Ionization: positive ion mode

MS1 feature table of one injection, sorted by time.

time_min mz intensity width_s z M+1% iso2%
18.13 140.965 2.0e1 4 - - -
18.13 173.968 1.7e1 4 - - -
18.13 174.454 1.4e1 7 - - -
18.13 126.971 1.4e1 4 - - -
18.14 149.955 5.4e1 8 - - -
18.14 115.968 2.6e1 10 - - -
18.15 485.742 1.1e1 4 - - -
18.15 412.773 1.0e1 6 - - -
18.16 305.886 2.2e1 5 - - -
18.16 180.994 1.2e1 3 - - -
18.17 111.518 7.9e0 3 - - -
18.17 289.880 7.1e0 4 - - -
18.18 322.865 1.0e1 5 - - -
18.18 439.762 7.1e0 4 - - -
18.19 111.976 3.6e1 5 - - -
18.20 102.025 9.1e0 6 - - -
18.20 124.961 6.1e0 5 - - -
18.21 117.934 1.2e1 4 - - -
18.21 124.953 8.1e0 4 - - -
18.21 139.027 1.7e1 4 - - -
18.21 133.968 4.1e0 5 - - -
18.22 336.862 2.9e1 3 - - -
18.24 144.925 4.1e0 6 - - -
18.25 183.986 1.5e1 5 - - -
18.25 313.878 8.7e0 2 - - -
18.25 342.846 5.2e0 6 - - -
18.26 142.968 6.1e1 6 - - -
18.26 166.452 1.0e1 3 - - -
18.26 139.970 6.6e1 10 - - -
18.27 143.963 5.2e1 3 - - -
18.27 114.963 2.7e1 5 - - -
18.28 338.848 7.5e1 7 - - -
18.28 131.977 1.3e1 7 - - -
18.29 100.509 1.4e1 9 - - -
18.30 158.005 2.0e1 5 - - -
18.30 126.972 1.1e1 5 - - -
18.31 340.847 1.4e1 8 - - -
18.32 159.972 5.9e1 5 - - -
18.32 258.889 5.5e1 10 - - -
18.32 247.951 5.6e0 6 - - -
18.32 454.804 4.1e0 4 - - -
18.33 142.963 5.2e1 5 - - -
18.33 115.964 1.3e1 5 - - -
18.34 135.941 8.1e0 6 - - -
18.34 490.715 7.0e0 4 - - -
18.34 603.685 5.1e0 3 - - -
18.35 223.926 5.1e0 4 - - -
18.36 111.976 1.9e1 4 - - -
18.36 158.003 1.7e1 3 - - -
18.36 386.849 1.6e1 3 - - -
18.37 412.752 1.0e1 7 - - -
18.37 147.981 5.6e0 6 - - -
18.37 153.954 1.5e1 5 - - -
18.37 246.857 1.5e1 3 - - -
18.38 310.853 3.4e1 4 - - -
18.38 140.991 1.8e1 4 - - -
18.38 130.004 7.1e0 5 - - -
18.39 210.926 3.0e1 6 - - -
18.40 142.965 5.0e1 5 - - -
18.41 117.942 1.8e1 5 - - -
18.42 117.932 2.0e1 4 - - -
18.43 305.851 1.1e1 5 - - -
18.43 115.969 9.1e0 4 - - -
18.43 107.963 7.2e0 6 - - -
18.44 111.969 1.4e1 3 - - -
18.45 110.014 1.8e1 2 - - -
18.46 186.963 8.5e1 3 - - -
18.46 111.027 3.3e1 8 - - -
18.47 265.894 6.6e0 4 - - -
18.47 192.923 3.0e0 5 - - -
18.48 100.929 4.1e0 4 - - -
18.48 165.437 8.4e0 5 - - -
18.49 159.970 3.6e1 6 - - -
18.49 118.935 1.7e1 4 - - -
18.49 165.980 6.1e0 4 - - -
18.50 171.993 1.4e1 4 - - -
18.50 131.932 1.0e1 5 - - -
18.51 156.978 1.6e1 2 - - -
18.51 140.958 1.3e1 4 - - -
18.52 141.900 6.0e0 4 - - -
18.52 125.977 5.3e0 4 - - -
18.53 128.956 3.9e1 6 - - -
18.53 208.939 8.1e0 5 - - -
18.53 187.972 5.1e0 4 - - -
18.54 110.017 8.2e0 4 - - -
18.55 115.963 5.1e0 3 - - -
18.57 141.872 4.1e0 4 - - -
18.58 111.030 2.8e1 9 - - -
18.58 191.933 7.8e0 5 - - -
18.59 151.948 7.1e0 7 - - -
18.61 149.946 1.7e1 3 - - -
18.62 118.946 4.6e1 5 - - -
18.62 125.959 6.1e0 5 - - -
18.62 102.021 5.9e0 7 - - -
18.65 184.983 2.3e1 6 - - -
18.66 210.937 2.1e1 4 - - -
18.67 141.896 3.8e0 4 - - -
18.68 186.956 5.8e1 5 - - -
18.69 183.967 1.0e1 3 - - -
18.69 170.892 3.0e0 4 - - -
18.69 488.770 3.0e0 5 - - -
18.70 182.988 5.8e1 4 - - -
18.70 130.970 7.7e1 11 - - -
18.72 118.943 5.0e1 5 - - -
18.72 114.976 1.5e1 3 - - -
18.74 451.823 4.1e0 3 - - -
18.75 113.969 6.7e1 4 - - -
18.76 135.950 4.6e1 7 - - -
18.76 130.024 4.1e0 4 - - -
18.76 355.873 3.0e0 5 - - -
18.77 157.031 9.7e0 2 - - -
18.77 101.047 9.1e0 6 - - -
18.77 100.928 6.1e0 6 - - -
18.78 125.977 6.1e0 3 - - -
18.79 102.083 4.1e0 6 - - -
18.80 234.946 2.3e1 3 - - -
18.80 115.963 7.8e0 3 - - -
18.81 142.726 4.1e0 5 - - -
18.81 225.897 3.0e0 4 - - -
18.81 142.953 1.6e1 4 - - -
18.81 156.957 7.7e0 3 - - -
18.81 112.972 4.1e0 2 - - -
18.82 128.958 3.4e1 5 - - -
18.82 106.983 8.1e0 4 - - -
18.82 137.965 6.1e0 5 - - -
18.84 118.946 6.4e1 13 - - -
18.84 442.748 4.1e0 6 - - -
18.84 131.942 3.0e0 4 - - -
18.85 263.871 1.4e1 4 - - -
18.85 222.984 4.1e0 5 - - -
18.85 285.882 3.0e0 4 - - -
18.85 612.741 2.0e0 4 - - -
18.87 103.955 4.0e0 6 - - -
18.87 101.048 1.2e1 3 - - -
18.87 151.952 9.1e0 5 - - -
18.87 139.007 7.1e0 3 - - -
18.87 179.070 6.1e0 6 - - -
18.88 130.967 6.6e1 8 - - -
18.88 182.989 3.4e1 4 - - -
18.88 149.964 1.1e1 5 - - -
18.89 158.004 1.1e1 5 - - -
18.89 336.851 6.1e0 5 - - -
18.89 131.930 3.0e0 5 - - -
18.90 113.966 5.5e1 10 - - -
18.91 154.972 1.9e1 8 - - -
18.91 457.792 2.0e0 4 - - -
18.92 201.006 8.1e0 3 - - -
18.92 135.948 4.9e1 6 - - -
18.93 117.940 2.6e1 7 - - -
18.97 145.937 3.2e1 4 - - -
18.98 159.968 2.3e1 3 - - -
19.00 130.970 6.6e1 6 - - -
19.00 163.939 2.5e1 5 - - -
19.00 131.977 6.1e0 3 - - -
19.02 257.073 4.1e0 6 - - -
19.03 114.979 1.2e1 7 - - -
19.04 158.001 6.1e0 5 - - -
19.04 147.067 5.1e0 3 - - -
19.04 229.091 2.0e0 5 - - -
19.05 142.963 3.5e1 8 - - -
19.05 107.955 2.8e1 8 - - -
19.05 114.953 3.0e0 6 - - -
19.05 557.743 2.0e0 5 - - -
19.06 507.736 3.0e0 4 - - -
19.07 129.039 9.1e0 4 - - -
19.08 163.934 1.6e1 7 - - -
19.08 311.850 3.0e0 5 - - -
19.08 172.003 4.1e0 4 - - -
19.08 131.964 2.1e0 6 - - -
19.13 146.939 3.3e1 4 - - -
19.14 118.943 5.7e1 5 - - -
19.14 195.906 7.1e0 5 - - -
19.14 130.969 6.6e1 6 - - -
19.16 135.947 6.0e1 8 - - -
19.16 258.876 1.8e1 4 - - -
19.17 287.887 6.4e0 4 - - -
19.17 405.792 3.0e0 2 - - -
19.17 543.685 2.0e0 4 - - -
19.20 142.962 2.7e1 6 - - -
19.20 102.013 8.1e0 3 - - -
19.21 108.956 3.0e0 3 - - -
19.22 149.955 2.4e1 3 - - -
19.24 143.961 4.9e1 5 - - -
19.24 119.051 7.6e0 6 - - -
19.24 105.964 5.1e0 6 - - -
19.25 102.098 3.0e0 5 - - -
19.26 128.030 3.0e0 6 - - -
19.27 186.966 5.5e1 8 - - -
19.27 117.937 2.8e1 5 - - -
19.27 149.952 2.7e1 10 - - -
19.27 105.972 8.5e0 4 - - -
19.27 249.041 5.1e0 5 - - -
19.28 118.947 7.3e1 15 - - -
19.28 135.950 5.6e1 13 - - -
19.28 161.001 6.1e0 4 - - -
19.28 171.993 3.0e0 4 - - -
19.29 163.938 2.7e1 3 - - -
19.29 153.949 1.2e1 6 - - -
19.30 145.938 4.3e1 4 - - -
19.31 142.959 2.0e1 3 - - -
